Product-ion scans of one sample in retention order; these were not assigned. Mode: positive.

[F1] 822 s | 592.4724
main peaks (>10%): 576.439 590.472 592.474. other peaks (<10%): 142.938 149.130 188.108 202.127 217.146 308.129 365.196 511.287 520.406 532.404 548.415 549.407 577.447 589.397 589.458 589.564.

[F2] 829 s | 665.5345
main peaks (>10%): 523.468 663.460 665.537. other peaks (<10%): 80.050 95.086 170.106 174.065 208.220 216.143 226.950 272.165 322.157 325.193 433.368 451.955 631.472 644.531 647.489 661.556 662.458 662.551 663.558.

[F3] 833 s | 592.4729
main peaks (>10%): 202.122 576.442 577.437 590.472 592.473. other peaks (<10%): 142.939 174.091 188.107 230.077 230.155 297.339 420.268 532.415 547.106 549.413 572.705 578.442 589.404 589.451 589.554 590.407.

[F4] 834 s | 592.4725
main peaks (>10%): 576.441 577.440 590.474 592.471. other peaks (<10%): 172.076 173.081 188.104 202.122 203.128 242.119 254.114 310.311 364.181 502.345 511.280 521.400 522.393 548.405 549.396 550.417 578.448 589.552.

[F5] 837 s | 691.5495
main peaks (>10%): 691.550. other peaks (<10%): 190.900 205.199 208.010 216.923 264.199 274.140 352.896 358.032 415.280 424.194 560.497 595.418 671.692 687.554 688.506 688.580 688.966 689.434 689.483 689.523 689.604.

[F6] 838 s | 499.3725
main peaks (>10%): 119.009 499.372. other peaks (<10%): 104.987 133.023 162.904 180.100 209.253 233.040 235.038 237.088 268.998 284.823 320.858 321.095 346.673 362.926 381.308 409.875 415.202 432.914 439.349 496.551.

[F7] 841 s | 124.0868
main peaks (>10%): 124.087. other peaks (<10%): 83.061.

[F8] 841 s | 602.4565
main peaks (>10%): 502.338 516.352 599.542 600.542 602.456. other peaks (<10%): 158.100 198.175 249.116 276.128 292.134 293.141 321.139 322.143 334.139 404.220 406.037 446.255 474.295 530.352 545.379 558.992 600.489.

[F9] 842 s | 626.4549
main peaks (>10%): 366.212 611.433 626.455. other peaks (<10%): 188.068 202.125 216.143 306.145 322.063 322.126 338.177 353.198 365.203 391.228 473.296 474.297 475.323 560.501 566.403 610.427 623.493 623.538 624.524.

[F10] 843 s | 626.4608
main peaks (>10%): 338.173 366.203 560.503 624.524 626.452. other peaks (<10%): 137.131 201.112 203.129 232.833 235.167 251.254 305.134 352.193 367.210 393.292 561.505 563.443 582.393 610.408 623.429 623.495 624.613.

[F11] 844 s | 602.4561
main peaks (>10%): 475.313 599.542 600.536 600.561 602.454. other peaks (<10%): 97.103 215.124 285.107 291.121 337.270 347.259 437.192 446.275 460.289 502.335 547.787 557.372 559.435 572.413 588.439 589.198 600.464.

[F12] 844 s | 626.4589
main peaks (>10%): 338.166 366.210 612.435 626.452. other peaks (<10%): 109.100 142.160 191.105 198.095 202.120 217.176 284.056 310.177 336.195 348.411 359.034 416.345 475.310 560.495 576.434 586.187 610.436 623.552.

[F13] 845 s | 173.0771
main peaks (>10%): 127.053 130.059 173.077. other peaks (<10%): 131.053 163.974.

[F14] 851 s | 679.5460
main peaks (>10%): 537.490 679.555. other peaks (<10%): 82.877 208.130 238.947 267.190 348.272 352.357 353.255 374.273 427.355 586.999 642.320 661.877 676.434 676.476 676.529 677.431 677.464 677.519 677.544 677.605.

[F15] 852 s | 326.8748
main peaks (>10%): 90.978 120.992 158.962 190.897 210.893 215.888 238.874 241.166 261.881 261.903 263.887 279.903 284.910 286.894 299.966. other peaks (<10%): 107.967 191.904 235.886 251.902 253.908 280.827 289.130.

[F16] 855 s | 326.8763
main peaks (>10%): 90.977 158.967 239.983 261.873 261.900. other peaks (<10%): 115.963 117.960 148.972 158.938 190.898 199.993 210.878 212.103 251.908 260.123 267.054 279.908 284.908 302.907 311.258 325.136 325.170.

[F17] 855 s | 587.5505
main peaks (>10%): 576.441 587.549. other peaks (<10%): 80.947 132.046 170.097 179.072 189.881 195.177 236.985 295.275 339.187 352.885 366.266 381.379 396.376 494.382 495.543 510.500 568.916 577.457 584.432 585.494.

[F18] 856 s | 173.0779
main peaks (>10%): 173.076. other peaks (<10%): 85.076 131.057 148.976.

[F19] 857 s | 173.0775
main peaks (>10%): 120.910 143.073 173.077. other peaks (<10%): 130.063 148.921.

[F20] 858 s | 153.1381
main peaks (>10%): 152.081 152.113 153.138. other peaks (<10%): 153.099.

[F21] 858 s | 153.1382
main peaks (>10%): 153.138. other peaks (<10%): 131.724.

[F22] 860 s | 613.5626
main peaks (>10%): 613.563. other peaks (<10%): 80.950 175.034 191.006 216.919 260.948 263.161 270.970 306.889 357.274 375.276 424.766 488.176 498.863 504.944 510.427 565.574 601.460 602.471 611.339 611.502 611.937.

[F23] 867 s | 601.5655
main peaks (>10%): 601.561. other peaks (<10%): 85.102 151.076 158.962 203.976 225.052 226.951 280.851 287.250 327.878 362.922 423.896 472.340 528.398 530.783 537.518 551.649 554.826 557.389 561.510 598.535 599.534.

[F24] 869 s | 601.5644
main peaks (>10%): 599.537 601.565. other peaks (<10%): 90.977 126.078 136.075 149.129 154.032 226.947 262.030 317.307 350.133 362.914 369.163 408.678 432.283 432.820 433.963 567.491 581.413 585.517 598.451 599.490.

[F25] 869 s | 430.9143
main peaks (>10%): 90.977 158.962 165.087 175.038 226.949 228.948 362.925 429.372. other peaks (<10%): 154.065 162.050 184.889 188.107 191.041 191.107 197.979 205.125 211.232 286.992 302.999 319.161 361.007 389.782.

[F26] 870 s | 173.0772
main peaks (>10%): 85.077 173.079. other peaks (<10%): 145.082.

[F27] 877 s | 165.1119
main peaks (>10%): 83.063 124.083 125.078 148.082 165.110. other peaks (<10%): 107.065 108.078 146.081 149.077 150.080 163.094.

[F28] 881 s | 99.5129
main peaks (>10%): 88.005 97.010. other peaks (<10%): 98.007.

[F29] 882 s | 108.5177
main peaks (>10%): 76.933 87.006 88.006 96.012 97.013 98.013 99.946 100.008 100.026 101.939 106.014. other peaks (<10%): 100.058.

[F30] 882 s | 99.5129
main peaks (>10%): 88.005 97.010 98.008. other peaks (<10%): 96.012.

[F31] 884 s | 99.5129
main peaks (>10%): 87.008 88.005 89.002 96.009 97.010 98.008. other peaks (<10%): 76.934 90.002 92.946 97.987.

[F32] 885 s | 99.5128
main peaks (>10%): 78.000 87.005 88.006 96.010 97.011. other peaks (<10%): 90.945 98.007.

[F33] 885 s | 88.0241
main peaks (>10%): 77.004 78.000 82.955 82.997 85.007 86.008. other peaks (<10%): 86.094.

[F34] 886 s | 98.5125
main peaks (>10%): 78.000 87.006 96.009 97.010. other peaks (<10%): 90.948 95.012.

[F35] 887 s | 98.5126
main peaks (>10%): 78.000 87.005 96.010. other peaks (<10%): 86.008 90.947 95.012 97.009.

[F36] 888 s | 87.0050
main peaks (>10%): 77.002 85.006 87.005.

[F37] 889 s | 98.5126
main peaks (>10%): 87.005 96.010. other peaks (<10%): 78.000 86.008 90.948 95.012 97.010.

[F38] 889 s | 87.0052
main peaks (>10%): 75.011 77.006 87.004.

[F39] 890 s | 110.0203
main peaks (>10%): 87.005 96.010 98.014 99.013. other peaks (<10%): 78.000 86.008 95.012 99.948 108.018.

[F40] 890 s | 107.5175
main peaks (>10%): 77.003 77.999 86.007 87.006 94.981 95.011 96.013 97.955 98.018 99.011 104.012 105.016. other peaks (<10%): 87.911 93.021 99.950 101.960.

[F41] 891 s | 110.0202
main peaks (>10%): 87.005 96.010 98.014 99.014. other peaks (<10%): 78.001 86.008 95.013 99.947 105.015 108.019.

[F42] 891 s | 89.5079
main peaks (>10%): 87.005. other peaks (<10%): 78.000 86.006.

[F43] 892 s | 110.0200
main peaks (>10%): 78.000 87.005 96.010 98.014 99.014 105.014. other peaks (<10%): 86.007 88.005 95.013 108.019.

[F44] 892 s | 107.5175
main peaks (>10%): 77.004 84.016 86.008 87.005 88.953 93.020 95.013 96.011 97.953 98.016 104.012. other peaks (<10%): 75.013 98.947.

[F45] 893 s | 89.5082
main peaks (>10%): 87.005. other peaks (<10%): 78.000 86.007.

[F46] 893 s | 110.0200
main peaks (>10%): 87.005 96.010 99.014. other peaks (<10%): 78.001 86.008 95.013 98.015 99.949 105.015.

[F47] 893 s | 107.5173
main peaks (>10%): 76.993 77.003 84.015 86.008 88.955 89.942 93.022 95.012 96.012 97.959 98.010 100.991 102.025.

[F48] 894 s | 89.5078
main peaks (>10%): 87.005. other peaks (<10%): 78.001 86.007.

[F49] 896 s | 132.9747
main peaks (>10%): 86.098 90.948 113.964 115.965 121.967. other peaks (<10%): 88.015 90.904 92.952 98.016 100.943 106.016 121.022 123.974 131.042.

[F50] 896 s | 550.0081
main peaks (>10%): 115.960 133.969 526.990 527.489 527.996 538.504. other peaks (<10%): 470.979 525.997 526.496 529.492 536.998 543.951.

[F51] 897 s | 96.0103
main peaks (>10%): 78.001 87.005 96.011. other peaks (<10%): 86.008 90.948.

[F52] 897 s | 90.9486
main peaks (>10%): 87.005 90.948. other peaks (<10%): 78.000.

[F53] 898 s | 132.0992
main peaks (>10%): 79.000 86.097 87.005 90.948 92.902 96.010 97.011 100.945 113.962 115.965 116.974 122.019. other peaks (<10%): 85.005 87.101 88.098 90.901 98.007 100.013 108.956 110.025 112.957 126.978.

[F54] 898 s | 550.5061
main peaks (>10%): 115.958 133.971 229.921 247.925 470.988 526.993 527.489 527.994 536.991. other peaks (<10%): 113.964 153.985 185.949 245.937 246.920 265.941 315.844 319.938 321.940 420.678 480.986 502.023 538.497.

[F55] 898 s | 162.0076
main peaks (>10%): 84.961 96.965 97.969 113.963 114.955 115.978 116.974 118.941 118.967 125.968 126.977 129.951 131.973 132.969 133.988 134.979 136.952 137.970 141.958 149.983 154.999 159.968.

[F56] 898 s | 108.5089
main peaks (>10%): 86.007 87.005 96.010 99.949. other peaks (<10%): 78.001 90.949 95.013.

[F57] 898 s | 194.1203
main peaks (>10%): 90.906 90.948 92.905 107.054 108.049 111.982 118.944 123.963 134.974 135.044 135.947 139.117 142.955 153.977 154.962 155.974 164.985 170.943 170.998 173.982 184.960 194.120.

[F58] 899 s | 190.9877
main peaks (>10%): 79.057 116.962 121.099 121.966 123.965 128.023 131.994 135.046 138.996 139.982 142.977 144.983 146.980 148.993 149.975 150.931 160.973 162.989 164.984 167.116 178.961 181.035.

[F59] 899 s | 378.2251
main peaks (>10%): 116.964 130.996 143.000 149.006 153.007 255.837 279.891 311.336 313.219 334.155 335.167 336.840 337.180 339.198 340.300 340.365 353.195 354.187 355.192 355.360 356.193 357.194.

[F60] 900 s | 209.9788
main peaks (>10%): 84.959 88.908 102.968 113.962 118.943 125.984 126.986 138.994 141.069 143.997 150.067 151.113 157.996 162.004 162.898 168.915 171.856 171.948 177.980 190.961 198.866 207.875.

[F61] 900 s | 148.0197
main peaks (>10%): 80.050 85.943 88.953 90.947 102.950 104.022 106.917 118.965 123.964 126.972 128.952 131.971 140.952 141.022 142.989 144.978 146.116. other peaks (<10%): 89.014 123.999 129.980 142.017 148.018.

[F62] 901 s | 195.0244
main peaks (>10%): 77.043 100.944 105.049 107.050 108.957 111.985 116.986 126.958 132.958 135.046 148.986 149.962 150.967 154.963 155.976 164.985 170.974 172.954 172.977 173.982 175.992 192.979.

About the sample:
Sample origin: Mus musculus
Acquired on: maXis
Antibiotics: none
Method: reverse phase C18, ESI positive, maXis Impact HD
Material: feces
Treatment: normal chow diet
Time: 2 months
Strain: C57Bl/6
Extract: ethanol-water (9:1)
Title: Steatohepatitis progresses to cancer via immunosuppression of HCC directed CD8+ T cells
